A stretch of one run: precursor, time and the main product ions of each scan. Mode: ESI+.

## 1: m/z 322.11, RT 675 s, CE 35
158.10:6 175.17:2 176.14:11 193.06:100 194.03:5 233.12:5 304.12:4

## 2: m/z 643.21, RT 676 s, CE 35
193.10:9 322.14:100 623.43:3

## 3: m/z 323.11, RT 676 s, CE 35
158.06:5 175.04:3 176.05:11 193.11:100 194.16:8 195.17:5 233.12:4 304.11:5

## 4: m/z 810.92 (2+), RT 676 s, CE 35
666.21:27 680.05:99 680.99:20 722.66:25 736.40:92 737.09:100 738.06:13 788.26:37 793.31:13 1065.58:15 1164.53:31 1165.57:20 1221.59:13 1222.60:10

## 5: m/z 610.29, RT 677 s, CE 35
195.20:15 236.18:7 365.37:15 366.31:5 368.22:11 395.43:4 397.23:100 398.30:20 436.25:13 448.24:90 449.28:19 577.28:21 578.47:8 592.43:4

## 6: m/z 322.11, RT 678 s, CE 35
158.08:6 175.07:3 176.10:12 193.07:100 194.11:6 233.12:4 304.10:6

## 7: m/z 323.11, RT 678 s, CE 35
158.03:5 175.01:3 176.07:12 193.09:100 194.14:8 195.16:4 233.14:4 304.12:5

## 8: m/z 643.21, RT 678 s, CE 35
193.18:11 322.15:100 512.33:3 513.26:2 514.23:2 623.38:3

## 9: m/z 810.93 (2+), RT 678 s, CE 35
666.04:23 680.11:85 681.10:14 722.60:21 736.35:70 737.18:100 787.91:14 788.64:13 793.20:6 1065.57:13 1164.52:30 1165.57:18 1221.58:12 1222.71:9

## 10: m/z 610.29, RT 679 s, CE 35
174.21:5 195.11:16 236.30:9 365.26:9 368.34:10 397.22:100 398.29:21 436.21:13 448.27:84 449.32:22 450.26:5 577.31:23 578.35:10 592.36:5

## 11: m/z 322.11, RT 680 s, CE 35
158.15:6 176.12:11 193.10:100 194.07:7 233.08:4 304.13:6

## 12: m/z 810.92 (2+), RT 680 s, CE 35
666.12:20 667.10:7 680.05:63 681.04:12 722.37:13 736.63:100 737.50:27 788.19:18 789.14:6 994.50:6 1065.51:8 1164.60:18 1165.64:11 1221.66:10

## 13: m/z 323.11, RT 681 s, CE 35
158.11:6 175.10:3 176.08:11 193.12:100 194.06:9 195.09:4 233.15:4 268.27:4 304.14:7

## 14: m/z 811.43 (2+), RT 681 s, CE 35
665.89:8 666.57:11 679.85:41 680.59:35 722.67:18 736.63:100 737.58:20 788.22:20 793.71:5 994.57:6 1065.49:8 1164.63:19 1165.61:12 1221.65:10

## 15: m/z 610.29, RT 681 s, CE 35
195.14:18 236.15:8 365.27:16 366.25:6 368.20:13 397.23:100 398.36:27 399.42:4 436.14:14 448.29:95 449.28:24 450.19:6 577.38:23 578.37:7

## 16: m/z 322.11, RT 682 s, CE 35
158.07:6 175.22:3 176.20:11 190.15:2 193.10:100 194.18:7 233.13:3 304.24:6

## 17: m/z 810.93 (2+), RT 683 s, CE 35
665.99:13 680.07:56 681.01:13 722.38:10 723.09:9 736.61:100 737.53:17 787.88:10 788.68:12 1065.55:8 1164.59:21 1165.60:10 1221.63:10 1222.59:8

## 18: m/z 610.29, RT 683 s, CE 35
195.20:13 236.29:8 365.27:11 366.27:4 368.27:12 395.36:5 397.22:100 398.34:24 436.18:13 448.26:98 449.31:23 577.35:23 578.34:10 592.29:4

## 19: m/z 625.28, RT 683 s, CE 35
195.20:6 324.25:3 381.29:11 382.27:3 395.25:11 411.44:7 412.39:6 413.26:43 414.24:12 450.36:3 593.33:11 594.34:8 607.32:100 608.43:31

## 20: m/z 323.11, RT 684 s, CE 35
158.04:5 175.09:2 176.14:9 193.07:100 194.19:7 195.14:4 233.16:4 268.20:11 304.25:5

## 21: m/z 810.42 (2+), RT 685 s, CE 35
665.96:21 666.59:19 679.83:48 680.54:64 722.34:11 723.06:15 736.34:86 737.10:100 787.95:17 788.70:19 1065.50:15 1164.65:23 1165.57:18 1221.58:13

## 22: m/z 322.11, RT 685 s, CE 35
130.15:2 132.19:3 158.02:6 175.04:2 176.04:11 190.12:6 193.09:100 194.10:7 233.15:4 304.16:5

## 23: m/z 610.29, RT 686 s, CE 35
195.11:14 236.13:8 365.31:12 366.38:5 368.31:11 397.20:100 398.25:23 399.22:4 436.23:11 448.21:91 449.30:22 450.37:4 577.33:20 578.32:8

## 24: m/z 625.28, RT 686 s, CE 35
195.11:6 363.16:3 364.13:3 381.27:8 382.32:4 395.32:20 396.33:4 411.30:7 413.23:41 414.34:11 593.25:16 594.30:7 607.36:100 608.33:49

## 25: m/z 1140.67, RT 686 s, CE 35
1010.63:6 1011.77:3 1053.60:3 1054.66:3 1081.67:100 1082.70:61 1083.75:21 1084.66:7 1111.83:4 1112.76:3 1121.75:46 1122.68:21 1123.64:7 1124.47:3

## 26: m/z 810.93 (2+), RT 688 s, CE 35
665.88:9 666.61:12 679.89:30 680.59:34 722.65:16 736.62:100 737.57:24 787.86:11 788.63:11 793.63:7 1065.53:10 1164.64:17 1165.59:12 1221.69:8

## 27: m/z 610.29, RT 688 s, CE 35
195.11:13 236.24:7 336.25:4 365.25:15 366.28:4 368.32:13 397.23:96 398.33:23 399.45:4 436.18:14 448.25:100 449.28:21 577.29:22 578.35:9

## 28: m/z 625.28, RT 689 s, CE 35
195.10:5 354.26:3 381.29:7 395.28:20 396.21:5 411.34:4 413.22:52 414.40:8 450.33:4 561.59:3 593.36:10 594.33:5 607.33:100 608.32:35

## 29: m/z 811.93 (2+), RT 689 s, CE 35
666.10:25 680.12:82 681.13:16 722.65:17 727.73:10 736.41:90 737.11:100 788.12:25 789.03:10 793.21:10 1065.55:10 1164.60:31 1165.63:13 1221.61:11

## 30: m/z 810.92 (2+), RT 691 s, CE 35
665.87:11 666.60:14 680.06:56 681.04:16 722.69:15 736.65:100 737.59:20 787.95:12 788.55:10 793.62:10 1065.54:7 1164.60:19 1165.65:13 1221.61:9

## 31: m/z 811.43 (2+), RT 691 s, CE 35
666.14:26 679.94:52 680.55:52 722.41:11 723.12:18 736.38:100 737.12:99 738.03:12 788.11:28 793.16:13 1065.57:13 1164.61:31 1165.59:17 1221.59:15

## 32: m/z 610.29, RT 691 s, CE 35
195.14:17 236.26:9 365.26:15 368.22:11 396.42:7 397.28:100 398.36:24 399.31:4 436.27:11 448.27:94 449.27:21 450.37:4 577.31:26 578.32:8

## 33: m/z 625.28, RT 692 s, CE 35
195.21:3 321.34:3 363.21:2 381.38:9 395.43:13 396.34:3 411.24:6 413.21:52 414.35:7 593.26:9 594.35:10 607.29:100 608.34:34 609.32:3

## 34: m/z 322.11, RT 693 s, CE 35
130.18:16 132.20:4 158.09:7 175.11:3 176.09:13 190.19:10 193.07:100 194.17:8 233.21:5 256.75:20 257.71:2 289.71:6 304.14:5 312.52:8

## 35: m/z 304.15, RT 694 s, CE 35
90.12:2 157.12:4 175.12:100 176.22:8 215.13:9 286.20:7

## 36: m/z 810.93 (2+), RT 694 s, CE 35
666.18:36 680.06:90 681.06:19 722.37:16 723.06:15 736.45:100 737.11:77 788.20:31 793.63:10 1065.58:13 1164.61:27 1165.59:17 1221.59:12 1222.69:13

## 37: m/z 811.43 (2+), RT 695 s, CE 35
665.77:11 666.66:9 680.12:55 681.16:15 722.63:14 727.73:6 736.65:100 737.56:19 788.16:11 1065.55:11 1066.52:6 1164.62:15 1165.57:11 1221.64:7

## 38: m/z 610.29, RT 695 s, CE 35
195.09:14 236.22:11 365.29:11 368.39:12 395.37:5 396.40:8 397.28:100 398.31:24 436.19:11 448.28:100 449.26:27 450.29:6 577.29:24 578.42:7

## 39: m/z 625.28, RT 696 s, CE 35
195.10:3 381.25:3 395.26:16 396.22:4 411.37:5 413.21:53 414.30:9 448.32:3 450.29:4 593.36:18 607.36:100 608.33:38

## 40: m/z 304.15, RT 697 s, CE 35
90.06:2 157.14:3 175.12:100 176.17:7 215.25:7 286.21:6

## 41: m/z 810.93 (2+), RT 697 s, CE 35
666.16:16 679.89:28 680.51:37 722.65:14 727.68:8 736.63:100 737.52:22 788.12:15 788.98:6 793.22:11 1065.50:8 1164.60:14 1165.53:9 1221.64:8

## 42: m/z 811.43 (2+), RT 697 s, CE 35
665.88:7 666.60:11 679.87:37 680.56:35 722.59:15 736.62:100 737.55:22 787.90:13 788.52:10 1065.58:9 1164.58:22 1165.61:11 1221.63:10 1222.69:6

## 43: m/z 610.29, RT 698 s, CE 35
195.17:17 236.13:8 365.25:13 368.22:10 396.47:8 397.35:100 398.35:22 436.23:14 448.30:93 449.31:25 450.27:5 577.31:25 578.40:9 592.47:5

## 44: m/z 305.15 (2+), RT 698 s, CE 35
90.07:2 157.07:3 175.15:100 176.16:8 215.11:7 286.26:5

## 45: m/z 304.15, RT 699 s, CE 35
157.11:3 175.11:100 176.11:6 215.22:7 286.16:6

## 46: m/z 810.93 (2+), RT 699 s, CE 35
666.18:25 680.08:72 681.12:13 722.61:17 736.64:100 737.62:24 787.82:11 788.67:14 793.31:11 1065.54:12 1164.61:17 1165.56:14 1221.57:10 1222.60:8

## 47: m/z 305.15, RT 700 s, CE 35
157.08:4 175.15:100 176.22:8 215.12:8 286.19:6

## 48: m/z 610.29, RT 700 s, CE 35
195.12:16 236.31:8 365.35:11 368.25:10 395.35:5 396.42:8 397.26:88 398.34:24 399.42:5 436.31:12 448.22:100 449.26:26 577.26:26 578.33:7

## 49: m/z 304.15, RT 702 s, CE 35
90.08:2 157.12:3 175.17:100 176.26:7 215.12:8 286.15:5

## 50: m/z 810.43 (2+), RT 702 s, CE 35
665.94:10 666.59:7 679.82:34 680.52:38 722.68:18 736.61:100 737.61:20 788.15:17 793.14:6 1065.50:7 1164.58:17 1165.54:10 1221.64:9 1222.54:6

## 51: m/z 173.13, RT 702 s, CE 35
72.12:10 114.19:27 116.08:8 117.32:8 127.17:9 128.12:30 130.14:7 132.15:22 143.19:19 145.11:32 146.18:8 154.22:35 155.15:100 156.20:26

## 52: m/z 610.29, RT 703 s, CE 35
195.14:14 236.29:6 365.27:13 366.32:4 368.26:10 395.41:4 396.46:7 397.33:86 398.28:27 436.14:14 448.29:100 449.31:28 577.34:28 578.27:10

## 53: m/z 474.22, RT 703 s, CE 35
163.02:18 231.15:21 244.27:21 289.09:28 294.14:100 311.87:88 324.02:18 325.13:27 342.20:15 350.27:15 359.09:86 360.05:23 440.36:15 458.03:22

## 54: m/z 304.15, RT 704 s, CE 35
90.07:2 157.08:3 175.17:100 176.17:7 215.16:8 286.14:7

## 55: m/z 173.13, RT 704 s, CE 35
59.09:17 89.02:20 114.24:17 127.04:15 128.14:81 131.19:14 132.13:49 143.07:35 144.45:18 145.17:53 154.27:49 155.17:100 156.21:74 163.05:15

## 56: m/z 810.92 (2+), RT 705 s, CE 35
665.79:10 679.81:27 680.51:42 722.50:10 727.76:8 736.61:100 737.56:15 788.32:18 793.21:9 1065.60:11 1164.57:18 1165.48:11 1221.50:8 1222.61:7

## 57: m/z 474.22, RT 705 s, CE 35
163.02:5 226.83:5 231.21:19 244.15:16 259.04:5 289.13:6 293.80:18 307.00:6 311.77:26 325.34:11 342.25:6 359.12:100 360.11:12 456.39:11

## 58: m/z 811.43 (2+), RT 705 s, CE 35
665.88:7 666.60:12 679.86:39 680.52:31 722.67:15 736.65:100 737.52:28 788.18:19 793.31:12 994.47:7 1065.58:7 1164.55:19 1165.49:10 1221.69:7

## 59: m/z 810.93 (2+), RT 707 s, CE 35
666.10:16 679.83:38 680.55:29 722.65:15 727.71:6 736.60:100 737.69:18 787.95:10 788.59:8 793.20:8 1065.55:7 1164.56:17 1165.61:12 1221.65:8

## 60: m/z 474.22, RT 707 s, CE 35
163.10:5 231.28:23 244.15:16 288.95:6 293.91:15 311.95:15 325.08:3 341.01:3 342.22:5 359.23:100 360.20:12 416.14:3 443.94:2 456.26:6

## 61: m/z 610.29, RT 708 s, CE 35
195.10:16 224.15:4 236.14:8 365.29:12 366.22:4 368.08:12 397.23:100 398.31:26 434.29:4 436.18:14 448.29:88 449.32:24 577.35:22 578.34:7

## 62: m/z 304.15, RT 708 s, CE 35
157.18:2 175.16:100 176.10:8 215.16:8 286.11:7 287.23:2

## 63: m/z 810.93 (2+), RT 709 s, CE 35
666.17:15 680.13:67 681.25:11 722.67:15 736.59:100 737.48:19 788.59:15 793.29:5 1065.54:10 1066.67:5 1164.58:16 1165.66:9 1221.68:8 1222.59:7

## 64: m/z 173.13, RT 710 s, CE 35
59.12:29 89.98:18 95.22:27 128.19:64 130.17:19 131.20:30 132.19:52 138.24:24 139.20:24 143.27:26 145.26:30 154.06:65 155.17:92 156.12:100

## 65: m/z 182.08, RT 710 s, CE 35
136.14:26 137.22:2 165.12:100 166.10:8

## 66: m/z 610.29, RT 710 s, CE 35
195.06:15 236.27:5 365.32:10 368.29:9 397.21:100 398.29:21 434.37:4 436.24:10 448.29:88 449.28:23 450.36:5 577.37:22 578.45:6 592.48:4

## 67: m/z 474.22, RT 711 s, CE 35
227.14:14 231.26:21 244.15:24 245.28:14 293.46:27 294.25:32 311.89:37 325.08:31 359.31:100 360.33:22 381.09:14 456.40:14 457.25:14 458.22:23

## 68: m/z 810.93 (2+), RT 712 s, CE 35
666.13:17 680.10:57 681.05:18 722.77:18 727.63:6 736.63:100 737.61:20 788.13:18 793.24:7 1065.56:9 1164.51:19 1165.60:11 1221.64:8 1222.75:6

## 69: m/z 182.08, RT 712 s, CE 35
136.07:26 137.14:2 165.03:100 166.16:9

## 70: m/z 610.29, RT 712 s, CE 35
195.11:16 236.23:8 365.23:15 366.31:5 368.27:9 395.50:5 397.21:100 398.27:23 436.27:11 448.29:96 449.39:22 450.36:4 577.31:17 578.34:7

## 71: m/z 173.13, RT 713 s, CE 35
95.17:21 114.20:19 127.16:15 128.13:33 130.19:12 132.06:39 138.11:12 143.24:17 144.22:11 145.17:23 146.25:11 154.17:26 155.14:100 156.23:92

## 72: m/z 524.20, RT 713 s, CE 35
165.24:14 182.15:100 183.03:4 343.09:2 344.19:2 352.68:3 390.93:8 392.06:13 393.30:4 506.32:3

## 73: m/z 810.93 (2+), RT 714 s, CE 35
665.87:11 666.70:10 679.87:34 680.62:34 722.66:13 727.63:5 736.62:100 737.60:25 788.23:18 1065.59:7 1164.60:15 1165.60:11 1221.60:8 1222.69:7

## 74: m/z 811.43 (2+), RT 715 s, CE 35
665.85:9 666.62:11 680.09:53 681.14:10 722.68:16 727.79:7 736.65:100 737.55:26 788.18:16 793.63:7 1065.54:10 1164.55:18 1165.60:11 1222.57:6

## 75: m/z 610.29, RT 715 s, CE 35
195.16:14 236.20:9 365.22:17 366.24:6 368.28:11 395.27:4 396.46:8 397.35:100 398.34:20 436.12:15 448.31:96 449.37:25 577.36:24 578.31:10

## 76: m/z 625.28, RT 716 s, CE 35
195.15:5 363.43:6 381.28:6 395.41:11 396.43:4 411.45:9 413.33:60 414.25:9 448.26:7 553.86:3 593.37:13 594.46:4 607.33:100 608.37:38

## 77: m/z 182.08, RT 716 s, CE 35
136.12:26 137.20:3 154.11:17 165.07:100 166.12:9

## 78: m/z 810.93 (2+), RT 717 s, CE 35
666.10:28 680.12:90 681.04:20 722.66:20 727.78:11 736.39:96 737.15:100 788.08:28 1065.50:12 1066.56:12 1164.65:31 1165.65:16 1221.66:14 1222.69:11

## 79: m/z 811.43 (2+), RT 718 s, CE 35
665.87:9 666.61:8 680.13:57 681.14:12 722.67:14 736.65:100 737.62:24 788.21:16 793.71:8 994.48:6 1065.56:8 1164.54:18 1165.55:12 1221.60:8

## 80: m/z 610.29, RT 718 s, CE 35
174.11:5 195.09:16 236.12:7 365.27:13 366.28:6 368.29:11 397.20:100 398.26:23 436.22:16 448.28:92 449.30:24 450.39:5 577.28:22 578.28:10

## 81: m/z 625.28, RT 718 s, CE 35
195.12:4 322.21:3 363.42:3 381.17:11 395.37:16 396.33:3 411.26:6 413.22:51 414.38:12 593.29:12 594.30:5 607.32:100 608.44:33 609.53:2

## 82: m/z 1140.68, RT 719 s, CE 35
1010.53:2 1011.78:5 1053.67:4 1055.60:2 1081.64:100 1082.64:53 1083.65:22 1084.69:7 1111.71:2 1112.56:2 1121.63:41 1122.70:19 1123.68:16 1124.67:3

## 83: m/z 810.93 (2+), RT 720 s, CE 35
666.17:34 680.11:100 681.02:22 722.61:26 736.37:97 737.17:81 788.20:24 789.32:8 793.24:15 1065.47:15 1164.65:31 1165.60:18 1221.61:12 1222.66:11

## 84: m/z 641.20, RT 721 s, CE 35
383.15:100 384.20:14 423.26:2 494.25:5 512.21:69 513.29:11 552.26:3 623.18:16 624.33:5

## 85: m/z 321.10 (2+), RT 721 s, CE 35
130.04:84 193.09:7 256.72:100 257.74:11 289.76:24 312.49:37 313.21:13 383.13:89 384.17:15 385.25:9 423.16:11 512.15:58 513.15:12 552.21:12

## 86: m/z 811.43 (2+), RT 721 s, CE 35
666.11:17 680.11:51 681.10:11 722.74:14 727.92:9 736.67:100 737.62:24 788.17:18 793.63:7 1065.54:6 1164.57:19 1165.63:13 1221.62:6 1222.68:7

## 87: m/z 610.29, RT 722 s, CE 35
195.12:20 236.25:7 365.37:11 368.29:13 395.37:5 397.19:99 398.28:27 399.40:4 436.29:10 448.24:100 449.28:23 450.25:4 577.34:27 578.33:7

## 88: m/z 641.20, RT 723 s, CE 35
383.20:100 384.26:12 423.26:3 494.16:5 512.19:65 513.23:10 552.17:3 623.27:16 624.29:3

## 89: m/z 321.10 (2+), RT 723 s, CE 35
130.07:75 247.84:9 256.75:100 257.63:8 289.72:30 312.55:52 313.33:11 383.16:88 384.16:13 385.13:8 423.17:10 512.22:51 513.21:13 552.17:11

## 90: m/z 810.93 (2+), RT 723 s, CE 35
666.16:26 680.09:100 681.04:19 722.66:28 736.36:88 737.10:73 788.14:24 789.21:10 994.47:10 1065.54:15 1164.65:29 1165.59:18 1221.59:11 1222.71:12

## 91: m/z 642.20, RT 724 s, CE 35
383.19:100 384.23:18 385.27:9 423.24:2 494.27:5 512.19:83 513.21:16 514.18:6 623.22:16 624.21:5 625.33:2

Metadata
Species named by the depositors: Glycine max
Instrument: LTQ-FT (Thermo Fisher Scientific)
Sample: cultivar: Tanbakuro; organism: Glycine max; tissue: green seed
Dataset: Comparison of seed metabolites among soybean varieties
